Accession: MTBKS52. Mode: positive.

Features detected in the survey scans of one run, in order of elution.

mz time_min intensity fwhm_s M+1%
154.975 0.08 9.3e0 5 -
156.976 0.09 9.6e0 5 -
159.966 0.10 9.1e0 5 -
135.951 0.12 1.2e1 6 -
118.942 0.16 1.1e1 6 -
145.936 0.17 2.7e1 7 -
182.964 0.17 9.4e0 3 -
114.966 0.18 1.2e1 4 -
102.014 0.18 9.1e0 6 -
143.964 0.22 2.5e1 16 -
159.969 0.22 1.0e1 5 -
115.971 0.28 1.0e1 4 -
156.976 0.29 9.1e0 6 -
135.948 0.30 1.6e1 5 -
139.971 0.34 9.7e0 6 -
158.007 0.35 1.7e1 13 -
258.886 0.35 9.1e0 6 -
145.935 0.38 2.9e1 11 -
186.967 0.38 2.4e1 4 -
107.951 0.38 9.1e0 3 -
112.960 0.39 1.4e1 5 -
107.955 0.39 1.0e1 15 -
114.974 0.42 9.3e0 8 -
182.972 0.47 1.3e1 5 -
146.941 0.48 9.9e0 4 -
145.939 0.49 3.3e1 3 -
135.946 0.54 1.0e1 4 -
143.967 0.56 2.3e1 5 -
186.962 0.58 2.7e1 11 -
158.007 0.58 1.7e1 6 -
118.946 0.58 1.4e1 9 -
107.954 0.58 9.1e0 6 -
241.890 0.62 1.3e1 4 -
143.963 0.63 1.9e1 3 -
145.933 0.67 2.7e1 14 -
146.170 0.68 2.4e1 4 -
296.950 0.70 3.9e1 2 -
215.920 0.70 3.7e1 2 -
256.946 0.70 3.4e1 3 -
105.006 0.70 2.8e1 2 -
117.947 0.70 2.6e1 4 -
245.877 0.70 1.8e1 4 -
702.790 0.70 1.8e1 3 56
110.268 0.70 1.6e1 3 -
285.898 0.70 1.3e1 4 -
525.908 0.71 4.6e1 3 -
269.957 0.71 3.2e1 4 -
272.950 0.71 2.2e1 3 -
116.990 0.71 2.1e1 4 -
203.984 0.71 1.6e1 3 -
300.906 0.72 3.8e1 4 -
149.956 0.72 3.0e1 4 -
123.044 0.72 2.9e1 3 -
130.023 0.72 1.8e1 4 -
105.965 0.72 1.7e1 3 -
100.027 0.73 5.1e1 4 -
149.960 0.73 3.8e1 4 -
130.088 0.74 3.3e1 2 -
830.662 0.77 4.8e1 3 -
1149.475 0.78 4.5e1 3 -
210.890 0.79 4.8e1 2 -
1168.467 0.79 4.7e1 4 -
1186.471 0.79 4.1e1 3 -
1170.458 0.79 3.7e1 3 -
988.541 0.79 3.3e1 3 -
989.552 0.80 5.0e1 3 -
1451.347 0.80 3.1e1 2 -
320.969 0.84 2.4e1 3 -
120.068 0.85 4.0e1 2 -
279.050 0.85 9.1e0 3 -
202.958 0.87 1.4e1 3 -
203.057 0.88 3.9e1 5 -
305.974 0.88 1.1e1 4 -
249.040 0.90 3.9e1 5 -
1750.563 0.93 3.8e1 2 -
255.111 0.93 2.4e1 3 -
900.220 0.94 5.1e1 3 -
462.187 0.94 2.9e1 3 -
941.805 0.94 1.9e1 3 -
1225.877 0.94 1.9e1 3 -
364.072 0.95 4.8e1 2 -
306.134 0.95 4.7e1 3 -
223.067 0.95 3.7e1 2 -
204.091 0.95 3.4e1 3 -
115.043 0.95 3.1e1 4 -
1080.274 0.96 5.0e1 3 40
1578.989 0.96 2.6e1 3 -
1739.568 0.96 2.2e1 3 -
448.167 0.96 4.2e1 3 -
542.146 0.96 3.8e1 4 -
708.225 0.96 3.3e1 4 -
370.081 0.96 3.1e1 6 -
1081.292 0.96 2.9e1 4 -
696.728 0.96 2.8e1 3 -
832.309 0.96 1.7e1 4 -
1067.322 0.97 3.5e1 5 -
337.095 0.97 2.3e1 5 -
294.005 0.97 2.0e1 4 -
354.110 0.97 1.7e1 4 -
859.123 0.98 4.8e1 4 -
775.149 0.98 2.9e1 4 -
836.133 0.99 4.6e1 5 -
120.067 0.99 1.2e1 2 -
776.127 1.00 3.8e1 3 55
161.099 1.00 3.3e1 3 -
797.154 1.00 2.4e1 4 -
1201.261 1.00 2.1e1 4 -
463.072 1.00 1.4e1 5 -
517.013 1.01 4.9e1 5 -
495.019 1.01 4.2e1 11 -
219.101 1.01 2.7e1 3 -
325.040 1.01 1.6e1 5 -
530.071 1.01 1.4e1 9 -
275.993 1.02 5.0e1 11 -
531.072 1.02 3.4e1 10 -
497.024 1.02 1.6e1 5 -
494.017 1.03 2.1e1 6 -
553.048 1.03 1.1e1 7 -
363.003 1.03 9.4e0 4 -
368.010 1.04 1.8e1 8 -
115.042 1.04 1.3e1 6 -
130.092 1.04 1.3e1 9 -
433.020 1.05 2.3e1 4 -
113.965 1.06 2.2e1 4 -
366.115 1.07 1.4e1 5 -
315.932 1.07 9.1e0 5 -
490.178 1.08 1.3e1 2 -
104.074 1.08 9.8e0 6 -
322.975 1.09 2.6e1 5 -
321.966 1.09 2.6e1 7 -
205.957 1.09 2.0e1 9 -
219.105 1.09 1.3e1 4 -
128.956 1.09 1.1e1 7 -
177.966 1.09 9.1e0 7 -
185.012 1.10 3.7e1 7 -
157.018 1.10 2.2e1 7 -
229.981 1.11 1.2e1 5 -
111.049 1.11 1.1e1 6 -
348.076 1.12 2.9e1 6 -
127.040 1.12 2.5e1 6 -
277.044 1.12 2.1e1 4 -
127.043 1.12 2.6e1 5 -
247.047 1.13 2.3e1 7 -
363.000 1.14 3.1e1 4 -
276.125 1.15 4.3e1 6 -
325.048 1.15 3.1e1 5 -
460.209 1.15 1.5e1 4 -
261.042 1.15 1.3e1 4 -
264.022 1.15 1.1e1 3 -
128.953 1.18 2.3e1 4 -
514.136 1.21 1.7e1 3 -
275.998 1.23 3.3e1 6 -
277.109 1.23 4.4e1 4 -
396.039 1.24 2.7e1 8 -
128.957 1.25 2.7e1 8 -
127.042 1.25 2.0e1 8 -
141.963 1.26 4.0e1 15 -
152.061 1.26 3.4e1 6 -
382.094 1.26 2.2e1 3 -
247.045 1.27 1.8e1 4 -
460.207 1.29 3.6e1 3 -
306.000 1.29 9.3e0 4 -
101.027 1.29 1.1e1 5 -
308.096 1.30 3.7e1 2 -
365.104 1.30 1.8e1 5 -
277.032 1.32 3.2e1 6 -
124.041 1.32 2.4e1 4 -
113.968 1.33 3.0e1 9 -
212.964 1.34 1.0e1 5 -
143.035 1.34 1.8e1 4 -
222.062 1.36 1.6e1 3 -
134.049 1.37 1.3e1 3 -
263.016 1.38 1.8e1 3 -
302.966 1.38 1.0e1 6 -
128.954 1.39 2.3e1 8 -
230.999 1.39 1.0e1 4 -
123.060 1.40 2.1e1 5 -
175.029 1.41 2.4e1 4 -
283.958 1.41 1.7e1 4 -
467.990 1.41 1.3e1 4 -
102.059 1.41 1.1e1 8 -
104.057 1.42 3.3e1 5 -
435.966 1.42 2.9e1 3 -
189.040 1.42 1.3e1 6 -
151.059 1.42 1.3e1 4 -
322.085 1.43 3.2e1 6 -
277.034 1.43 2.0e1 5 -
431.969 1.43 1.6e1 6 -
145.020 1.43 1.5e1 5 -
286.976 1.43 1.3e1 3 -
308.103 1.43 9.1e0 11 -
130.971 1.44 2.4e1 18 -
148.066 1.45 2.2e1 6 -
145.933 1.45 1.1e1 6 -
405.987 1.48 4.9e1 4 19
222.062 1.48 4.8e1 4 -
187.030 1.48 2.4e1 3 -
431.948 1.48 1.8e1 3 -
123.014 1.48 1.8e1 3 -
293.583 1.49 2.0e1 3 -
